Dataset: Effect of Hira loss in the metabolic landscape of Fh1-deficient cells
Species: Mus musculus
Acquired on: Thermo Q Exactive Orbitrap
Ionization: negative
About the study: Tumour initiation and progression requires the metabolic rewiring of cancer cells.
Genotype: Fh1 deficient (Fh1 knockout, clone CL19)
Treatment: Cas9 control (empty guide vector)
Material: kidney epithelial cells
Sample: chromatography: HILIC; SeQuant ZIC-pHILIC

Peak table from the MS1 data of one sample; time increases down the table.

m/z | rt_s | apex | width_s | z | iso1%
320.028 | 593 | 4.4e5 | 20 | 1 | 18
168.043 | 593 | 3.0e5 | 28 | - | -
384.116 | 593 | 1.4e5 | 8 | - | -
377.087 | 593 | 1.0e5 | 7 | - | -
466.124 | 593 | 1.0e5 | 10 | - | -
189.132 | 593 | 9.5e4 | 20 | - | -
213.186 | 593 | 9.3e4 | 71 | - | -
156.013 | 594 | 2.6e5 | 161 | - | -
299.098 | 594 | 1.7e5 | 12 | - | -
318.077 | 594 | 1.2e5 | 9 | - | -
421.036 | 594 | 7.9e4 | 8 | - | -
199.134 | 594 | 6.9e4 | 16 | - | -
113.036 | 595 | 5.7e5 | 14 | - | -
404.106 | 595 | 3.0e5 | 10 | - | -
473.164 | 595 | 1.7e5 | 8 | - | -
378.995 | 595 | 1.5e5 | 20 | - | -
342.135 | 595 | 1.4e5 | 30 | - | -
167.054 | 595 | 1.1e5 | 51 | - | -
193.036 | 595 | 1.0e5 | 16 | - | -
496.180 | 595 | 8.5e4 | 6 | - | -
255.088 | 595 | 7.9e4 | 37 | - | -
397.005 | 596 | 4.3e5 | 22 | 1 | 21
321.024 | 596 | 2.7e5 | 20 | - | -
125.900 | 596 | 2.1e5 | 16 | - | -
335.096 | 596 | 7.4e4 | 8 | - | -
166.045 | 596 | 7.2e4 | 12 | - | -
423.034 | 596 | 7.0e4 | 10 | - | -
305.012 | 597 | 3.9e5 | 14 | - | -
95.025 | 597 | 1.2e5 | 24 | - | -
322.114 | 598 | 9.3e4 | 15 | - | -
239.130 | 598 | 6.8e4 | 10 | - | -
266.741 | 600 | 1.6e5 | 27 | - | -
251.166 | 601 | 1.7e5 | 261 | - | -
268.740 | 601 | 1.4e5 | 24 | - | -
219.186 | 601 | 9.2e4 | 12 | - | -
403.557 | 602 | 3.1e5 | 9 | 2 | 30
334.106 | 602 | 2.1e5 | 13 | - | -
178.816 | 602 | 1.5e5 | 27 | - | -
272.884 | 602 | 9.8e4 | 27 | - | -
332.860 | 602 | 8.0e4 | 19 | - | -
311.101 | 602 | 7.2e4 | 12 | - | -
104.035 | 603 | 9.8e5 | 3 | - | -
808.121 | 603 | 2.3e5 | 10 | - | -
206.047 | 603 | 1.5e5 | 17 | - | -
412.075 | 603 | 9.4e4 | 23 | - | -
80.917 | 604 | 4.3e5 | 23 | - | -
254.883 | 604 | 3.7e5 | 15 | - | -
181.072 | 604 | 3.4e5 | 23 | - | -
292.017 | 604 | 3.0e5 | 12 | - | -
173.958 | 604 | 2.6e5 | 14 | - | -
174.955 | 604 | 2.0e5 | 13 | - | -
328.156 | 604 | 9.4e4 | 28 | - | -
250.037 | 604 | 8.9e4 | 10 | - | -
363.024 | 604 | 7.6e4 | 22 | - | -
166.047 | 604 | 7.3e4 | 14 | - | -
235.954 | 605 | 4.8e5 | 21 | - | -
252.885 | 605 | 3.5e5 | 23 | - | -
203.057 | 605 | 2.2e5 | 32 | - | -
143.072 | 605 | 2.0e5 | 417 | - | -
313.932 | 605 | 1.7e5 | 14 | - | -
171.078 | 605 | 1.4e5 | 21 | - | -
172.062 | 605 | 1.3e5 | 23 | - | -
158.054 | 605 | 1.2e5 | 34 | - | -
140.920 | 605 | 1.1e5 | 20 | - | -
176.057 | 605 | 1.0e5 | 30 | - | -
330.862 | 605 | 8.1e4 | 20 | - | -
377.003 | 605 | 7.2e4 | 16 | - | -
208.935 | 607 | 7.4e5 | 14 | - | -
78.919 | 607 | 4.5e5 | 23 | - | -
154.037 | 607 | 4.3e5 | 27 | - | -
154.948 | 607 | 4.3e5 | 13 | - | -
216.088 | 607 | 4.1e5 | 28 | - | -
328.028 | 607 | 3.5e5 | 19 | - | -
343.064 | 607 | 2.3e5 | 13 | - | -
170.083 | 607 | 2.2e5 | 28 | - | -
142.051 | 607 | 2.1e5 | 34 | - | -
135.030 | 607 | 1.8e5 | 26 | - | -
220.029 | 607 | 1.7e5 | 9 | - | -
247.990 | 607 | 1.7e5 | 7 | - | -
312.973 | 607 | 1.6e5 | 23 | - | -
245.067 | 607 | 1.6e5 | 58 | - | -
377.143 | 607 | 1.4e5 | 22 | - | -
245.104 | 607 | 1.1e5 | 24 | - | -
307.167 | 607 | 1.1e5 | 35 | - | -
174.077 | 607 | 1.1e5 | 20 | - | -
142.917 | 607 | 1.1e5 | 21 | - | -
176.818 | 607 | 1.0e5 | 28 | - | -
362.104 | 607 | 9.7e4 | 30 | - | -
299.025 | 607 | 8.7e4 | 15 | - | -
311.169 | 607 | 8.7e4 | 20 | - | -
288.910 | 607 | 8.4e4 | 6 | - | -
209.935 | 607 | 8.4e4 | 9 | - | -
310.903 | 607 | 7.9e4 | 14 | - | -
136.992 | 608 | 7.1e5 | 32 | - | -
293.177 | 608 | 7.0e5 | 28 | 1 | 19
194.906 | 608 | 6.9e5 | 24 | - | -
159.066 | 608 | 4.8e5 | 30 | - | -
164.036 | 608 | 4.5e5 | 22 | - | -
156.067 | 608 | 3.5e5 | 32 | - | -
227.093 | 608 | 3.4e5 | 31 | - | -
116.929 | 608 | 3.1e5 | 23 | - | -
210.932 | 608 | 2.9e5 | 15 | - | -
189.077 | 608 | 2.7e5 | 27 | - | -
239.093 | 608 | 2.3e5 | 32 | - | -
242.104 | 608 | 1.9e5 | 30 | - | -
254.104 | 608 | 1.7e5 | 30 | - | -
113.061 | 608 | 1.6e5 | 39 | - | -
224.093 | 608 | 1.5e5 | 27 | - | -
202.073 | 608 | 1.5e5 | 24 | - | -
411.091 | 608 | 1.5e5 | 22 | - | -
155.035 | 608 | 1.4e5 | 37 | - | -
195.906 | 608 | 1.4e5 | 12 | - | -
155.002 | 608 | 1.4e5 | 28 | - | -
286.913 | 608 | 1.3e5 | 16 | - | -
233.925 | 608 | 1.1e5 | 14 | - | -
110.976 | 608 | 9.6e4 | 22 | - | -
124.992 | 608 | 9.1e4 | 13 | - | -
170.046 | 608 | 8.8e4 | 23 | - | -
258.099 | 608 | 8.5e4 | 25 | - | -
178.844 | 608 | 8.4e4 | 22 | - | -
196.098 | 608 | 8.3e4 | 20 | - | -
266.152 | 608 | 8.1e4 | 12 | - | -
217.049 | 608 | 8.0e4 | 15 | - | -
277.109 | 608 | 8.0e4 | 14 | - | -
228.052 | 608 | 7.9e4 | 34 | - | -
325.185 | 608 | 7.8e4 | 23 | - | -
177.041 | 608 | 7.5e4 | 19 | - | -
88.988 | 608 | 7.4e4 | 24 | - | -
252.925 | 608 | 7.1e4 | 24 | - | -
229.072 | 609 | 5.6e5 | 36 | 1 | 10
201.077 | 609 | 4.4e5 | 30 | - | -
76.970 | 609 | 3.3e5 | 108 | - | -
215.093 | 609 | 2.7e5 | 27 | - | -
225.077 | 609 | 2.4e5 | 21 | - | -
231.088 | 609 | 1.8e5 | 32 | - | -
240.144 | 609 | 1.4e5 | 31 | - | -
196.055 | 609 | 1.4e5 | 23 | - | -
310.054 | 609 | 1.3e5 | 12 | - | -
111.045 | 609 | 9.9e4 | 29 | - | -
200.024 | 609 | 9.4e4 | 9 | - | -
134.047 | 609 | 8.6e4 | 39 | - | -
102.038 | 609 | 8.1e4 | 19 | - | -
241.109 | 609 | 7.9e4 | 21 | - | -
203.093 | 609 | 6.9e4 | 16 | - | -
261.114 | 609 | 6.7e4 | 23 | - | -
257.104 | 609 | 6.6e4 | 19 | - | -
232.925 | 610 | 6.4e5 | 16 | - | -
187.061 | 610 | 6.4e5 | 36 | - | -
199.062 | 610 | 5.3e5 | 37 | 1 | 10
185.046 | 610 | 3.9e5 | 34 | - | -
238.128 | 610 | 2.3e5 | 26 | - | -
125.900 | 610 | 2.1e5 | 16 | - | -
280.005 | 610 | 2.1e5 | 12 | - | -
175.061 | 610 | 2.0e5 | 27 | - | -
226.109 | 610 | 1.9e5 | 31 | - | -
386.183 | 610 | 1.6e5 | 19 | - | -
183.083 | 610 | 1.5e5 | 25 | - | -
209.013 | 610 | 1.4e5 | 9 | - | -
155.072 | 610 | 1.4e5 | 34 | - | -
181.062 | 610 | 1.4e5 | 38 | - | -
127.040 | 610 | 1.3e5 | 34 | - | -
188.093 | 610 | 1.3e5 | 16 | - | -
191.056 | 610 | 1.2e5 | 17 | - | -
100.041 | 610 | 1.2e5 | 30 | - | -
104.030 | 610 | 1.1e5 | 6 | - | -
295.083 | 610 | 1.0e5 | 15 | - | -
248.034 | 610 | 9.2e4 | 15 | - | -
127.026 | 610 | 9.1e4 | 17 | - | -
198.078 | 610 | 7.6e4 | 31 | - | -
271.120 | 610 | 7.0e4 | 7 | - | -
275.093 | 610 | 6.7e4 | 24 | - | -
366.106 | 610 | 6.6e4 | 8 | - | -
73.029 | 611 | 4.7e5 | 34 | - | -
213.078 | 611 | 3.4e5 | 124 | - | -
444.200 | 611 | 2.2e5 | 21 | 1 | 25
115.921 | 611 | 1.8e5 | 13 | - | -
486.247 | 611 | 1.6e5 | 12 | - | -
210.077 | 611 | 1.0e5 | 30 | - | -
186.077 | 611 | 9.7e4 | 28 | - | -
126.056 | 611 | 9.5e4 | 23 | - | -
275.078 | 611 | 8.1e4 | 19 | - | -
197.082 | 611 | 8.0e4 | 23 | - | -
293.104 | 611 | 7.6e4 | 10 | - | -
140.987 | 611 | 7.0e4 | 27 | - | -
355.979 | 612 | 7.6e5 | 12 | 1 | 14
309.110 | 612 | 4.0e5 | 10 | - | -
265.149 | 612 | 4.0e5 | 36 | - | -
337.968 | 612 | 3.0e5 | 10 | - | -
294.101 | 612 | 2.7e5 | 9 | - | -
321.131 | 612 | 2.6e5 | 9 | - | -
293.080 | 612 | 2.3e5 | 10 | - | -
285.987 | 612 | 2.2e5 | 10 | - | -
259.991 | 612 | 1.9e5 | 10 | - | -
145.992 | 612 | 1.8e5 | 7 | - | -
217.072 | 612 | 1.5e5 | 34 | - | -
223.995 | 612 | 1.3e5 | 7 | - | -
446.153 | 612 | 1.3e5 | 9 | - | -
209.078 | 612 | 1.2e5 | 8 | - | -
170.102 | 612 | 1.2e5 | 20 | - | -
144.029 | 612 | 9.9e4 | 22 | - | -
262.145 | 612 | 9.5e4 | 26 | - | -
281.087 | 612 | 7.6e4 | 8 | - | -
210.114 | 612 | 6.9e4 | 31 | - | -
196.062 | 612 | 6.9e4 | 21 | - | -
246.018 | 612 | 6.8e4 | 12 | - | -
279.000 | 613 | 8.5e5 | 12 | - | -
182.013 | 613 | 6.9e5 | 10 | - | -
217.064 | 613 | 6.8e5 | 8 | - | -
279.998 | 613 | 6.5e5 | 12 | - | -
286.115 | 613 | 4.9e5 | 12 | - | -
315.124 | 613 | 4.6e5 | 9 | - | -
189.041 | 613 | 4.3e5 | 104 | - | -
241.072 | 613 | 3.3e5 | 34 | - | -
164.002 | 613 | 2.9e5 | 9 | - | -
284.099 | 613 | 2.7e5 | 10 | - | -
211.062 | 613 | 1.9e5 | 23 | - | -
141.003 | 613 | 1.9e5 | 30 | - | -
105.032 | 613 | 1.7e5 | 9 | - | -
216.068 | 613 | 1.7e5 | 8 | - | -
174.947 | 613 | 1.6e5 | 22 | - | -
251.034 | 613 | 1.4e5 | 8 | - | -
102.020 | 613 | 1.1e5 | 14 | - | -
194.119 | 613 | 1.1e5 | 32 | - | -
78.959 | 613 | 9.5e4 | 35 | - | -
212.057 | 613 | 9.3e4 | 21 | - | -
173.082 | 613 | 8.8e4 | 28 | - | -
141.056 | 613 | 8.1e4 | 21 | - | -
241.980 | 613 | 7.9e4 | 9 | - | -
155.083 | 613 | 7.4e4 | 22 | - | -
253.042 | 613 | 7.3e4 | 7 | - | -
154.051 | 613 | 7.1e4 | 7 | - | -
188.065 | 613 | 6.8e4 | 14 | - | -
132.030 | 615 | 1.1e5 | 26 | - | -
270.099 | 615 | 1.0e5 | 20 | - | -
277.051 | 615 | 8.7e4 | 17 | - | -
272.115 | 615 | 8.4e4 | 28 | - | -
94.993 | 616 | 8.7e4 | 6 | - | -
180.813 | 616 | 8.4e4 | 26 | - | -
190.016 | 616 | 7.8e4 | 13 | - | -
396.167 | 616 | 7.6e4 | 23 | - | -
187.098 | 616 | 7.3e4 | 30 | - | -
317.125 | 616 | 6.8e4 | 8 | - | -
388.015 | 617 | 2.2e5 | 9 | - | -
296.115 | 617 | 2.1e5 | 32 | - | -
129.020 | 617 | 1.9e5 | 38 | - | -
152.003 | 617 | 1.8e5 | 17 | - | -
664.119 | 617 | 1.4e5 | 8 | - | -
539.148 | 617 | 1.2e5 | 9 | - | -
324.094 | 617 | 9.7e4 | 9 | - | -
243.051 | 617 | 8.9e4 | 6 | - | -
434.136 | 617 | 8.7e4 | 6 | - | -
419.012 | 618 | 1.3e5 | 12 | - | -
148.041 | 618 | 1.1e5 | 68 | - | -
79.956 | 618 | 1.0e5 | 5 | - | -
266.152 | 618 | 7.7e4 | 5 | - | -
152.535 | 619 | 9.7e5 | 5 | - | -
217.036 | 619 | 1.6e5 | 19 | - | -
216.060 | 619 | 1.4e5 | 35 | - | -
379.137 | 619 | 1.2e5 | 22 | - | -
126.905 | 619 | 1.0e5 | 30 | - | -
301.130 | 619 | 7.9e4 | 17 | - | -
205.072 | 619 | 6.9e4 | 21 | - | -
388.002 | 620 | 4.4e5 | 17 | - | -
386.004 | 620 | 3.8e5 | 20 | - | -
326.125 | 620 | 2.1e5 | 53 | - | -
86.025 | 620 | 1.5e5 | 44 | - | -
653.141 | 620 | 1.5e5 | 9 | - | -
214.072 | 620 | 1.4e5 | 37 | - | -
543.116 | 620 | 1.4e5 | 10 | - | -
478.082 | 620 | 1.3e5 | 15 | - | -
406.003 | 620 | 1.2e5 | 13 | - | -
225.100 | 620 | 1.2e5 | 13 | - | -
342.084 | 620 | 1.1e5 | 32 | - | -
199.134 | 620 | 9.7e4 | 18 | - | -
315.110 | 620 | 8.5e4 | 18 | - | -
243.028 | 620 | 7.4e4 | 12 | - | -
306.063 | 622 | 7.8e5 | 16 | - | -
259.083 | 622 | 1.9e5 | 61 | - | -
461.161 | 622 | 1.2e5 | 38 | - | -
732.222 | 622 | 8.4e4 | 8 | - | -
143.045 | 622 | 8.1e4 | 3 | - | -
245.078 | 622 | 8.0e4 | 6 | - | -
446.092 | 623 | 7.7e5 | 20 | - | -
288.066 | 623 | 3.1e5 | 17 | - | -
444.077 | 623 | 2.1e5 | 21 | - | -
207.103 | 623 | 1.5e5 | 17 | - | -
262.088 | 623 | 1.3e5 | 14 | - | -
223.029 | 623 | 1.2e5 | 79 | - | -
177.034 | 623 | 1.0e5 | 7 | - | -
240.046 | 623 | 9.6e4 | 10 | - | -
78.959 | 623 | 8.9e4 | 10 | - | -
76.520 | 624 | 9.5e5 | 22 | - | -
272.090 | 624 | 9.3e5 | 18 | 1 | 14
343.996 | 624 | 7.0e5 | 13 | 1 | 13
146.039 | 624 | 2.3e5 | 14 | - | -
425.138 | 624 | 1.9e5 | 9 | - | -
256.087 | 624 | 1.1e5 | 10 | - | -
73.569 | 624 | 9.3e4 | 8 | - | -
236.031 | 624 | 9.2e4 | 7 | - | -
153.533 | 624 | 8.9e4 | 7 | - | -
153.067 | 624 | 6.9e4 | 10 | - | -
635.144 | 625 | 3.1e5 | 28 | 1 | 42
76.771 | 625 | 1.1e5 | 20 | - | -
93.001 | 625 | 9.9e4 | 7 | - | -
329.063 | 625 | 8.8e4 | 10 | - | -
88.049 | 625 | 7.6e4 | 18 | - | -
80.965 | 626 | 3.6e5 | 37 | - | -
125.900 | 626 | 2.4e5 | 25 | - | -
404.054 | 626 | 1.9e5 | 30 | - | -
305.939 | 626 | 1.2e5 | 27 | - | -
254.079 | 626 | 1.1e5 | 20 | - | -
447.095 | 626 | 1.0e5 | 17 | - | -
517.166 | 627 | 3.8e5 | 29 | - | -
260.024 | 627 | 1.5e5 | 10 | - | -
177.092 | 627 | 9.6e4 | 10 | - | -
228.100 | 627 | 8.6e4 | 13 | - | -
260.089 | 627 | 8.5e4 | 10 | - | -
809.157 | 629 | 1.5e5 | 9 | - | -
824.250 | 629 | 9.7e4 | 13 | - | -
219.165 | 629 | 9.4e4 | 47 | - | -
245.972 | 629 | 8.8e4 | 12 | - | -
446.011 | 629 | 8.0e4 | 21 | - | -
208.098 | 629 | 7.5e4 | 10 | - | -
306.092 | 630 | 4.4e5 | 28 | - | -
168.028 | 630 | 4.4e5 | 10 | - | -
357.134 | 630 | 4.0e5 | 10 | 1 | 20
295.094 | 630 | 3.1e5 | 10 | - | -
315.082 | 630 | 2.8e5 | 7 | - | -
147.043 | 630 | 2.7e5 | 9 | - | -
475.113 | 630 | 1.2e5 | 10 | - | -
257.079 | 630 | 1.1e5 | 7 | - | -
124.122 | 630 | 9.4e4 | 25 | - | -
328.059 | 631 | 5.8e5 | 34 | - | -
121.041 | 631 | 2.9e5 | 71 | - | -
335.075 | 631 | 1.6e5 | 12 | - | -
99.045 | 631 | 1.3e5 | 68 | - | -
418.070 | 631 | 1.3e5 | 9 | - | -
321.088 | 631 | 1.1e5 | 8 | - | -
306.215 | 631 | 9.4e4 | 17 | - | -
258.039 | 631 | 9.0e4 | 7 | - | -
264.161 | 631 | 7.8e4 | 49 | - | -
320.012 | 632 | 4.5e5 | 15 | - | -
188.963 | 632 | 2.2e5 | 12 | - | -
307.115 | 632 | 1.1e5 | 13 | - | -
244.023 | 632 | 8.9e4 | 12 | - | -
160.008 | 632 | 7.3e4 | 14 | - | -
110.985 | 633 | 5.6e5 | 13 | - | -
275.089 | 633 | 4.7e5 | 8 | - | -
266.941 | 633 | 1.9e5 | 12 | - | -
518.169 | 633 | 8.0e4 | 29 | - | -
131.083 | 634 | 2.3e5 | 9 | - | -
397.989 | 634 | 1.5e5 | 14 | - | -
426.036 | 634 | 6.8e4 | 15 | - | -
188.057 | 635 | 9.1e5 | 9 | - | -
488.163 | 635 | 2.9e5 | 10 | 1 | 18
116.035 | 635 | 1.5e5 | 24 | - | -
267.073 | 635 | 1.2e5 | 13 | - | -
158.054 | 635 | 1.2e5 | 34 | - | -
152.987 | 635 | 7.1e4 | 25 | - | -
174.089 | 637 | 3.9e5 | 10 | - | -
187.073 | 637 | 1.6e5 | 10 | - | -
232.060 | 637 | 1.3e5 | 8 | - | -
538.148 | 637 | 1.0e5 | 9 | - | -
270.099 | 638 | 8.1e4 | 44 | - | -
96.970 | 639 | 9.7e5 | 24 | - | -
247.094 | 639 | 4.0e5 | 9 | - | -
95.980 | 639 | 2.6e5 | 124 | - | -
166.023 | 639 | 9.8e4 | 44 | - | -
271.083 | 639 | 8.0e4 | 22 | - | -
173.958 | 640 | 1.2e5 | 23 | - | -
97.030 | 641 | 1.2e5 | 32 | - | -
262.071 | 641 | 1.2e5 | 10 | - | -
206.047 | 641 | 1.1e5 | 19 | - | -
195.906 | 641 | 1.0e5 | 16 | - | -
92.025 | 641 | 6.7e4 | 20 | - | -
252.885 | 642 | 3.2e5 | 16 | - | -
254.883 | 642 | 3.0e5 | 15 | - | -
204.052 | 642 | 1.7e5 | 10 | - | -
312.973 | 642 | 1.4e5 | 17 | - | -
278.001 | 642 | 8.8e4 | 9 | - | -
350.041 | 642 | 8.4e4 | 13 | - | -
327.109 | 642 | 7.6e4 | 22 | - | -
304.116 | 644 | 6.3e5 | 9 | 1 | 14
243.063 | 644 | 2.8e5 | 10 | - | -
208.935 | 644 | 1.4e5 | 12 | - | -
419.012 | 644 | 1.0e5 | 17 | - | -
272.884 | 644 | 8.4e4 | 8 | - | -
421.036 | 644 | 8.2e4 | 16 | - | -
330.862 | 644 | 8.1e4 | 13 | - | -
194.906 | 645 | 4.5e5 | 20 | - | -
125.900 | 645 | 2.5e5 | 13 | - | -
235.954 | 645 | 1.9e5 | 17 | - | -
132.037 | 645 | 1.1e5 | 10 | - | -
268.740 | 645 | 1.0e5 | 38 | - | -
265.084 | 645 | 8.6e4 | 9 | - | -
344.006 | 645 | 8.1e4 | 6 | - | -
210.932 | 645 | 7.4e4 | 3 | - | -
95.025 | 645 | 7.3e4 | 8 | - | -
313.931 | 645 | 7.0e4 | 14 | - | -
115.004 | 646 | 3.8e5 | 6 | - | -
